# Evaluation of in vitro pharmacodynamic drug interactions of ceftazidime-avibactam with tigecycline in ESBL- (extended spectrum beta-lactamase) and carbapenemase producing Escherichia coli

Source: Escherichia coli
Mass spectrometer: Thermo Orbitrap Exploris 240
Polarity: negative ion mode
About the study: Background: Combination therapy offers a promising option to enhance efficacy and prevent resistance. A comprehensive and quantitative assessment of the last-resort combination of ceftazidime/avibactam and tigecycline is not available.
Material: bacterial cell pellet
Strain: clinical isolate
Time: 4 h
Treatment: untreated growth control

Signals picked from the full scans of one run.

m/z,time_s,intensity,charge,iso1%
213.0896,1161,2.1e5,-,-
145.0521,1162,8.9e5,-,-
132.0569,1162,8.0e5,-,-
68.0143,1162,6.4e5,-,-
130.0412,1162,5.7e5,-,-
159.0678,1162,5.0e5,-,-
131.0365,1162,4.1e5,-,-
105.0460,1162,3.4e5,-,-
66.0098,1162,3.2e5,-,-
65.9986,1162,3.2e5,-,-
150.0675,1162,2.8e5,-,-
107.0252,1162,2.1e5,-,-
225.0896,1162,2.1e5,-,-
116.0256,1162,2.0e5,-,-
90.0099,1162,1.9e5,-,-
184.0631,1162,1.7e5,-,-
108.0568,1162,1.4e5,-,-
93.0095,1162,1.1e5,-,-
178.0624,1162,9.6e4,-,-
117.0208,1162,9.6e4,-,-
142.0412,1162,9.3e4,-,-
201.0785,1162,9.2e4,-,-
135.0678,1162,7.8e4,-,-
119.0365,1162,7.5e4,-,-
91.0302,1162,1.1e6,-,-
107.0364,1162,1.0e6,-,-
124.0518,1162,6.9e5,1,5
123.0565,1162,3.2e5,-,-
147.0678,1162,2.7e5,-,-
146.0726,1162,1.4e5,-,-
61.0181,1163,2.0e6,-,-
134.0725,1165,1.9e5,1,13
83.0251,1165,1.8e6,-,-
122.0361,1165,2.4e5,-,-
65.0146,1166,2.1e6,-,-
61.0181,1167,1.9e6,-,-
83.0252,1168,1.8e6,-,-
65.0146,1169,1.7e6,-,-
73.0296,1170,8.0e5,-,-
171.8320,1170,1.8e5,-,-
90.0098,1170,1.7e5,-,-
145.0521,1172,8.6e5,1,7
132.0569,1172,7.6e5,1,7
131.0365,1172,3.7e5,-,-
108.0568,1172,1.5e5,-,-
204.0893,1173,1.1e5,-,-
83.0252,1173,1.9e6,-,-
136.8633,1175,7.2e4,-,-
73.0296,1177,8.6e5,-,-
172.0631,1177,4.1e5,1,11
187.0628,1177,2.0e5,-,-
224.0944,1177,1.3e5,-,-
200.0580,1177,9.8e4,-,-
182.0476,1177,9.3e4,-,-
160.0712,1177,7.4e4,-,-
238.0848,1177,7.2e4,-,-
114.9365,1178,9.9e4,-,-
61.0183,1179,1.9e6,-,-
65.0146,1180,2.1e6,-,-
148.0518,1180,3.6e5,-,-
105.0460,1180,3.4e5,-,-
136.0518,1180,3.1e5,-,-
200.0944,1180,2.1e5,-,-
216.0893,1180,1.7e5,-,-
188.0944,1180,1.4e5,-,-
228.0894,1180,1.3e5,-,-
81.0459,1180,1.3e5,-,-
108.0205,1180,1.3e5,-,-
149.0471,1180,1.2e5,-,-
162.0787,1180,1.0e5,-,-
188.0580,1180,9.4e4,-,-
160.0631,1180,8.6e4,-,-
73.0296,1180,8.5e5,-,-
157.0522,1180,5.6e5,-,-
225.0896,1180,2.9e5,-,-
196.0631,1180,1.4e5,-,-
156.0569,1180,1.3e5,-,-
214.0737,1180,1.3e5,-,-
252.1006,1180,1.2e5,-,-
201.0784,1180,9.0e4,-,-
223.0740,1180,8.5e4,-,-
65.0146,1183,2.1e6,-,-
61.0182,1184,2.1e6,-,-
73.0296,1185,8.7e5,-,-
198.0787,1185,3.8e5,-,-
213.0896,1185,3.5e5,-,-
183.0678,1185,2.4e5,-,-
189.0784,1185,2.4e5,-,-
212.0944,1185,2.3e5,1,10
210.0787,1185,2.3e5,-,-
185.0836,1185,2.3e5,-,-
190.0737,1185,1.9e5,-,-
237.0897,1185,1.7e5,-,-
202.0737,1185,1.6e5,-,-
239.1053,1185,1.6e5,-,-
227.1053,1185,1.3e5,-,-
243.1002,1185,1.2e5,-,-
174.0787,1185,1.2e5,-,-
158.0726,1185,9.2e4,-,-
197.0835,1185,9.0e4,-,-
